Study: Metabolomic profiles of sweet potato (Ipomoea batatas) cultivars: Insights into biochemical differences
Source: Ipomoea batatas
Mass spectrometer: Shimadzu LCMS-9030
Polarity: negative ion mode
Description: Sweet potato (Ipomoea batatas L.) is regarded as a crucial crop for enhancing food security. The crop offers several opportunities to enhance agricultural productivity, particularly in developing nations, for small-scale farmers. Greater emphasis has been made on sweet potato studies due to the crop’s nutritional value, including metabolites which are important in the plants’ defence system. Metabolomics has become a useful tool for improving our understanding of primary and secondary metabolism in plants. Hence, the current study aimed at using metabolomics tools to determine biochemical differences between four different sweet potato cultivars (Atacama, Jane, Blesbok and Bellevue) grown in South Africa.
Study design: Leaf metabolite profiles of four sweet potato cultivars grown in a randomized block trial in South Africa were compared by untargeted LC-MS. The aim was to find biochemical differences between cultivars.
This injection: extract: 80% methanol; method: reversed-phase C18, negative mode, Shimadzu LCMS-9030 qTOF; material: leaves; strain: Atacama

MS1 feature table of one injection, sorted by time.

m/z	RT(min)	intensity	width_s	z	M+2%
354.209	3.25	1.8e3	22	-	-
353.923	3.25	1.6e3	5	-	-
355.205	3.25	1.1e3	20	-	-
709.059	3.25	3.5e3	1	-	-
353.415	3.25	1.6e3	2	-	-
354.767	3.25	1.2e3	2	-	-
355.232	3.25	1.1e3	13	3	-
715.171	3.26	1.6e3	20	-	-
707.098	3.26	1.3e3	2	-	-
353.331	3.26	2.0e3	4	-	-
352.077	3.26	1.4e3	17	-	-
354.746	3.26	1.4e3	12	-	-
707.914	3.26	1.3e3	2	-	-
354.789	3.26	1.2e3	12	-	-
178.994	3.26	1.0e3	6	-	-
353.599	3.27	2.2e3	4	-	-
671.166	3.27	1.9e3	10	-	-
709.089	3.27	1.7e3	2	-	-
567.582	3.27	1.1e3	7	-	-
353.989	3.27	1.2e3	2	-	-
710.090	3.27	1.3e3	3	-	-
407.007	3.27	1.2e3	14	-	-
707.066	3.27	1.1e3	2	-	-
708.099	3.28	2.0e3	2	-	-
707.667	3.28	1.3e3	2	-	-
865.206	3.28	1.3e3	11	-	-
707.684	3.28	1.4e3	1	-	-
707.831	3.29	1.2e3	1	-	-
557.094	3.29	1.3e3	19	-	-
498.011	3.30	2.2e3	13	-	-
391.043	3.30	1.1e3	3	-	-
376.073	3.30	3.1e3	27	-	-
707.382	3.30	9.8e2	4	-	-
452.006	3.31	3.1e3	12	-	-
383.008	3.31	2.3e3	12	1	-
707.945	3.31	1.1e3	1	-	-
391.046	3.31	1.4e3	6	-	-
353.415	3.31	1.0e3	2	-	-
411.047	3.32	3.0e3	10	-	-
721.200	3.32	1.7e3	6	-	-
683.188	3.33	1.3e3	7	-	-
633.150	3.33	1.3e3	5	-	-
707.367	3.33	1.2e3	1	-	-
449.086	3.33	1.1e3	13	-	-
403.161	3.34	1.2e3	8	-	-
787.196	3.34	1.3e3	6	1	-
413.045	3.34	1.1e3	10	-	-
416.084	3.34	1.3e3	9	-	-
600.202	3.34	1.2e3	6	-	-
443.058	3.35	2.4e3	7	-	-
273.008	3.35	1.2e3	8	-	-
548.113	3.35	1.1e3	6	-	-
367.104	3.35	3.3e3	7	1	-
599.199	3.36	3.4e3	6	-	-
511.110	3.36	2.1e3	8	-	-
473.043	3.36	1.5e3	3	-	-
503.141	3.36	1.4e3	9	-	-
532.119	3.36	1.9e3	6	-	-
579.230	3.37	3.3e3	5	1	-
467.160	3.37	3.3e3	6	1	-
303.054	3.37	1.4e3	8	-	-
191.016	3.37	3.0e3	4	-	-
806.211	3.38	1.1e3	5	-	-
887.321	3.38	1.1e3	4	-	-
805.206	3.39	2.6e3	4	-	-
413.167	3.39	1.2e3	7	-	-
353.223	3.39	1.0e3	5	-	-
569.202	3.39	1.9e3	4	-	-
509.131	3.40	2.5e3	5	1	-
411.128	3.40	1.6e3	5	-	-
511.181	3.40	1.1e3	5	-	-
456.106	3.40	9.7e2	5	-	-
281.070	3.40	1.3e3	4	-	-
423.085	3.40	1.4e3	10	-	-
455.103	3.41	3.4e3	5	-	-
357.119	3.41	2.2e3	5	-	-
417.141	3.41	1.2e3	7	-	-
427.089	3.41	3.4e3	7	1	-
705.100	3.41	1.3e3	7	-	-
465.078	3.41	9.9e2	1	-	-
717.166	3.42	1.8e3	4	1	-
545.151	3.42	1.8e3	3	-	-
535.145	3.42	1.0e3	3	-	-
459.151	3.42	3.8e3	4	1	-
377.057	3.42	2.6e3	4	1	-
385.115	3.42	2.1e3	3	-	-
545.144	3.42	1.7e3	3	-	-
696.188	3.42	1.6e3	4	-	-
515.139	3.42	1.4e3	3	-	-
439.063	3.42	9.8e2	2	-	-
337.093	3.42	1.6e3	4	-	-
683.174	3.42	1.3e3	1	-	-
411.003	3.43	1.5e3	2	-	-
409.076	3.43	2.5e3	4	-	-
417.104	3.43	1.5e3	3	-	-
441.013	3.43	9.8e2	3	-	-
343.093	3.43	1.7e3	5	-	-
346.114	3.43	1.3e3	4	-	-
711.158	3.43	1.0e3	2	-	-
473.098	3.44	1.8e3	4	1	-
473.131	3.44	1.8e3	4	-	-
945.198	3.44	1.1e3	4	1	-
429.014	3.44	1.4e3	4	-	-
501.131	3.44	1.3e3	5	-	-
466.021	3.44	1.0e3	5	-	-
297.064	3.45	3.0e3	4	-	-
737.193	3.45	1.4e3	6	-	-
539.085	3.45	1.1e3	3	-	-
657.168	3.45	2.5e3	7	-	-
669.149	3.46	1.3e3	3	-	-
963.245	3.46	1.1e3	4	-	-
467.124	3.47	3.1e3	6	-	-
225.061	3.47	1.9e3	12	-	-
655.113	3.47	1.6e3	3	-	-
328.055	3.47	1.7e3	5	-	-
395.040	3.47	1.4e3	4	-	-
404.996	3.47	1.3e3	4	-	-
697.140	3.48	1.1e3	4	-	-
305.720	3.48	1.0e3	3	-	-
664.061	3.48	1.0e3	3	-	-
825.194	3.48	2.1e3	8	-	-
305.414	3.48	1.4e3	2	-	-
305.503	3.48	1.3e3	3	-	-
855.202	3.48	1.0e3	2	-	-
675.162	3.49	1.8e3	3	-	-
305.439	3.49	1.4e3	4	-	-
803.170	3.49	1.4e3	7	1	-
631.135	3.49	1.3e3	9	-	-
306.176	3.49	1.2e3	5	-	-
436.014	3.49	1.2e3	5	-	-
306.199	3.49	1.2e3	5	3	-
549.125	3.49	1.4e3	5	-	-
309.073	3.49	1.2e3	5	-	-
861.189	3.49	1.1e3	3	-	-
306.321	3.49	1.1e3	3	-	-
661.121	3.49	1.0e3	7	-	-
371.097	3.49	2.4e3	5	-	-
923.247	3.49	1.6e3	4	-	-
487.126	3.49	1.5e3	6	-	-
479.951	3.49	1.3e3	11	-	-
477.954	3.50	2.3e3	5	-	-
853.188	3.50	2.0e3	5	-	-
441.162	3.50	1.2e3	4	-	-
693.134	3.50	1.6e3	5	1	-
555.116	3.50	1.5e3	3	-	-
441.976	3.50	1.2e3	4	-	-
519.116	3.50	1.1e3	5	-	-
305.524	3.50	1.4e3	1	-	-
445.107	3.50	1.3e3	3	2	-
207.051	3.50	1.1e3	7	-	-
859.175	3.51	1.3e3	6	1	-
892.225	3.51	2.3e3	5	-	-
595.168	3.51	1.9e3	4	1	-
457.136	3.51	1.4e3	4	-	-
662.129	3.51	1.1e3	5	-	-
713.084	3.51	1.1e3	3	-	-
703.130	3.52	1.5e3	3	1	-
933.230	3.52	4.1e3	5	-	-
733.156	3.52	1.5e3	3	-	-
712.078	3.52	1.3e3	3	-	-
437.042	3.52	1.1e3	6	-	-
671.152	3.52	1.8e3	5	-	-
784.151	3.53	3.3e3	6	1	16
723.177	3.53	1.3e3	5	-	-
658.159	3.53	1.2e3	6	-	-
761.101	3.53	2.2e3	3	1	-
934.233	3.53	1.7e3	6	1	-
305.008	3.53	1.3e3	2	-	-
356.099	3.53	2.3e3	5	-	-
745.139	3.53	1.5e3	3	-	-
443.059	3.53	1.3e3	5	-	-
353.442	3.53	1.2e3	3	-	-
353.554	3.53	1.2e3	4	-	-
354.484	3.53	1.1e3	4	-	-
354.389	3.53	1.1e3	3	2	-
453.013	3.54	3.4e3	5	-	-
717.171	3.54	1.3e3	4	-	-
354.458	3.54	1.1e3	3	3	-
354.411	3.54	1.1e3	4	-	-
353.389	3.54	1.0e3	2	-	-
353.723	3.54	1.5e3	2	3	-
465.075	3.54	1.3e3	6	-	-
755.168	3.54	1.2e3	4	-	-
354.302	3.54	1.1e3	5	3	-
335.078	3.54	4.1e3	5	-	-
435.070	3.54	3.7e3	6	-	-
760.096	3.54	3.4e3	4	-	-
751.149	3.54	1.9e3	4	1	-
423.093	3.54	1.3e3	14	-	-
354.434	3.54	1.2e3	4	3	-
357.083	3.55	2.1e3	4	-	-
400.077	3.55	1.7e3	5	2	-
454.015	3.55	1.2e3	5	-	-
354.366	3.55	1.1e3	5	-	-
452.006	3.55	3.2e3	5	-	-
676.148	3.55	2.3e3	4	-	-
710.192	3.55	2.2e3	4	-	-
673.181	3.55	1.9e3	5	-	-
505.100	3.55	1.5e3	5	-	-
448.069	3.55	1.2e3	8	-	-
